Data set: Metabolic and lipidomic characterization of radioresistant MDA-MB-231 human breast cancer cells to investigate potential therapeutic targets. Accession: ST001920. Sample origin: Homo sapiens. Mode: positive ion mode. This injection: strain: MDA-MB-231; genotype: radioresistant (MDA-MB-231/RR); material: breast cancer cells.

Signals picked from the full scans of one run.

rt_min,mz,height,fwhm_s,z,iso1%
0.78,758.6,4.1e4,20,-,-
0.78,630.9,2.9e4,5,-,-
0.78,1168.5,2.5e4,6,-,-
0.78,836.3,2.4e4,7,-,-
0.78,843.9,2.0e4,1,-,-
0.78,639.5,1.9e4,2,-,-
0.78,720.6,3.8e4,1,1,73
0.78,563.1,3.5e4,8,-,-
0.78,817.2,3.3e4,4,-,-
0.78,584.6,3.0e4,2,-,-
0.78,813.6,2.4e4,11,-,-
0.78,825.1,2.1e4,2,-,-
0.78,1042.2,1.9e4,2,-,-
0.78,622.8,2.8e4,11,-,-
0.78,484.8,2.4e4,10,-,-
0.78,826.2,2.2e4,1,-,-
0.78,795.4,2.1e4,9,-,-
0.78,605.8,2.0e4,3,-,-
0.78,578.2,3.5e4,5,-,-
0.78,758.1,3.4e4,5,-,-
0.78,625.3,3.1e4,1,-,-
0.78,533.2,3.0e4,1,-,-
0.78,808.5,2.8e4,5,-,-
0.78,822.4,2.7e4,12,-,-
0.78,813.1,2.2e4,5,-,-
0.78,776.2,2.1e4,2,-,-
0.78,628.7,1.9e4,2,-,-
0.78,1034.4,1.9e4,1,-,-
0.79,594.2,4.0e4,2,-,-
0.79,613.0,3.2e4,4,-,-
0.79,799.0,3.1e4,10,-,-
0.79,832.9,2.7e4,2,-,-
0.79,822.2,2.3e4,5,-,-
0.79,793.4,2.0e4,6,-,-
0.79,798.5,3.5e4,5,-,-
0.79,641.1,3.0e4,12,-,-
0.79,616.8,2.3e4,3,-,-
0.79,566.5,2.0e4,1,-,-
0.79,672.2,1.9e4,3,-,-
0.79,706.5,3.1e4,8,-,-
0.79,614.1,2.1e4,9,-,-
0.79,642.4,2.0e4,8,-,-
0.79,532.2,3.8e4,9,-,-
0.79,816.9,3.4e4,2,-,-
0.79,687.3,2.7e4,0,-,-
0.79,685.3,2.6e4,8,-,-
0.79,1015.4,2.5e4,3,-,-
0.79,768.4,2.5e4,5,-,-
0.79,687.7,2.4e4,8,-,-
0.79,832.1,2.4e4,3,-,-
0.79,583.0,2.3e4,6,-,-
0.79,627.8,2.2e4,7,-,-
0.79,717.4,1.9e4,1,-,-
0.79,825.8,1.9e4,1,-,-
0.79,1039.9,1.9e4,6,-,-
0.79,746.4,3.5e4,3,-,-
0.79,832.2,2.9e4,14,-,-
0.80,1168.3,2.2e4,6,1,83
0.80,783.6,2.2e4,3,-,-
0.80,772.8,2.1e4,3,-,-
0.80,831.1,2.1e4,2,-,-
0.80,752.4,2.0e4,4,-,-
0.80,707.6,2.0e4,7,-,-
0.80,628.2,2.0e4,2,-,-
0.80,774.6,3.5e4,7,-,-
0.80,823.0,3.1e4,3,-,-
0.80,563.5,2.6e4,1,-,-
0.80,641.2,2.4e4,5,-,-
0.80,757.8,2.4e4,2,-,-
0.80,812.6,2.0e4,5,-,-
0.80,805.0,4.1e4,8,-,-
0.80,609.6,3.7e4,5,-,-
0.80,684.0,3.1e4,5,-,-
0.80,532.3,2.8e4,1,-,-
0.80,564.0,2.5e4,5,-,-
0.80,613.7,2.1e4,2,-,-
0.80,564.4,2.0e4,4,-,-
0.80,660.0,2.0e4,1,-,-
0.80,586.5,2.0e4,1,-,-
0.80,785.4,3.3e4,4,-,-
0.80,614.8,3.1e4,10,-,-
0.80,730.6,2.2e4,2,-,-
0.80,773.4,2.1e4,11,-,-
0.80,612.0,3.0e4,5,-,-
0.80,1036.8,2.8e4,9,1,70
0.80,733.7,2.6e4,2,-,-
0.80,633.0,2.0e4,7,-,-
0.80,582.4,2.0e4,2,-,-
0.81,784.6,4.0e4,14,-,-
0.81,798.0,3.0e4,5,-,-
0.81,600.7,2.3e4,10,-,-
0.81,686.1,2.2e4,10,-,-
0.81,576.1,2.2e4,3,-,-
0.81,732.1,2.1e4,1,-,-
0.81,599.1,2.1e4,7,-,-
0.81,758.6,4.1e4,10,-,-
0.81,746.5,3.7e4,5,1,42
0.81,578.3,3.0e4,2,-,-
0.81,1037.0,2.8e4,8,-,-
0.81,584.6,2.8e4,1,-,-
0.81,671.3,2.0e4,3,-,-
0.81,687.1,2.8e4,5,-,-
0.81,826.0,2.2e4,4,-,-
0.81,580.9,2.1e4,1,-,-
0.81,583.1,2.0e4,1,-,-
0.81,783.2,2.0e4,2,-,-
0.81,1040.4,2.0e4,1,-,-
0.81,583.4,2.5e4,2,-,-
0.81,616.0,2.2e4,3,-,-
0.81,580.4,2.1e4,3,-,-
0.81,593.0,4.1e4,3,-,-
0.81,592.3,3.5e4,2,-,-
0.81,593.7,3.1e4,10,-,-
0.81,827.7,3.1e4,3,-,-
0.81,985.2,2.9e4,7,-,-
0.81,580.1,2.4e4,8,-,-
0.82,775.2,2.9e4,1,-,-
0.82,791.2,2.8e4,4,1,71
0.82,607.5,2.5e4,5,-,-
0.82,782.7,2.4e4,1,-,-
0.82,640.6,2.0e4,3,-,-
0.82,1041.4,2.0e4,4,-,-
0.82,734.8,2.5e4,2,-,-
0.82,718.4,2.1e4,9,-,-
0.82,747.4,2.0e4,8,-,-
0.82,576.6,3.7e4,11,-,-
0.82,798.5,3.4e4,2,-,-
0.82,843.1,2.3e4,1,-,-
0.82,987.3,2.2e4,9,1,55
0.82,579.2,3.1e4,1,-,-
0.82,1034.2,2.7e4,15,-,-
0.82,631.2,2.1e4,4,-,-
0.82,790.3,2.1e4,4,-,-
0.82,622.1,2.0e4,5,-,-
0.82,794.5,2.0e4,1,-,-
0.82,687.7,2.0e4,1,-,-
0.83,823.7,2.4e4,16,-,-
0.83,730.3,2.4e4,5,-,-
0.83,1032.6,2.1e4,6,-,-
0.83,587.2,2.1e4,2,-,-
0.83,703.2,2.0e4,6,-,-
0.83,821.5,2.0e4,1,-,-
0.83,581.0,1.9e4,8,-,-
0.83,1014.2,3.6e4,9,-,-
0.83,759.5,3.0e4,12,-,-
0.83,822.2,2.5e4,1,-,-
0.83,1057.7,2.3e4,2,-,-
0.83,586.4,2.2e4,2,-,-
0.83,894.3,2.0e4,2,-,-
0.83,986.8,2.0e4,7,-,-
0.83,762.6,3.1e4,6,-,-
0.83,576.4,2.6e4,1,-,-
0.83,606.0,2.1e4,2,-,-
0.83,799.0,3.5e4,6,-,-
0.83,579.4,3.2e4,3,-,-
0.83,768.5,3.0e4,6,-,-
0.83,808.5,2.8e4,8,-,-
0.83,984.7,2.2e4,2,-,-
0.83,775.2,2.0e4,2,-,-
0.83,522.4,2.0e4,4,-,-
0.83,579.0,3.5e4,5,-,-
0.83,985.3,3.1e4,10,-,-
0.83,593.9,2.9e4,2,-,-
0.83,825.4,2.5e4,10,-,-
0.83,585.8,2.3e4,3,-,-
0.83,764.2,2.2e4,3,-,-
0.83,642.8,2.1e4,2,-,-
0.83,598.0,2.0e4,5,-,-
0.84,594.4,3.3e4,2,-,-
0.84,686.8,3.1e4,2,-,-
0.84,820.6,3.1e4,4,-,-
0.84,684.9,2.5e4,9,-,-
0.84,895.2,3.6e4,6,-,-
0.84,734.5,2.8e4,7,-,-
0.84,598.7,2.3e4,9,-,-
0.84,769.4,2.1e4,5,-,-
0.84,1038.4,2.0e4,1,-,-
0.84,626.1,2.8e4,3,-,-
0.84,810.4,2.7e4,10,-,-
0.84,591.1,2.7e4,6,-,-
0.84,657.3,2.1e4,1,-,-
0.84,586.1,3.3e4,8,1,54
0.84,720.6,2.8e4,1,-,-
0.84,641.8,2.5e4,7,-,-
0.84,811.5,2.5e4,7,-,-
0.84,835.9,2.4e4,1,1,72
0.84,1168.2,2.3e4,5,1,86
0.84,719.5,2.2e4,10,-,-
0.84,582.9,2.1e4,6,-,-
0.84,703.5,3.1e4,11,-,-
0.84,782.5,2.9e4,3,-,-
0.84,1035.2,2.9e4,6,-,-
0.84,833.1,2.5e4,5,-,-
0.84,732.1,2.4e4,1,-,-
0.84,639.1,2.1e4,6,-,-
0.84,644.4,2.1e4,1,1,64
0.84,1042.7,2.0e4,4,-,-
0.85,785.0,3.3e4,9,-,-
0.85,508.6,3.1e4,5,-,-
0.85,625.0,3.0e4,10,-,-
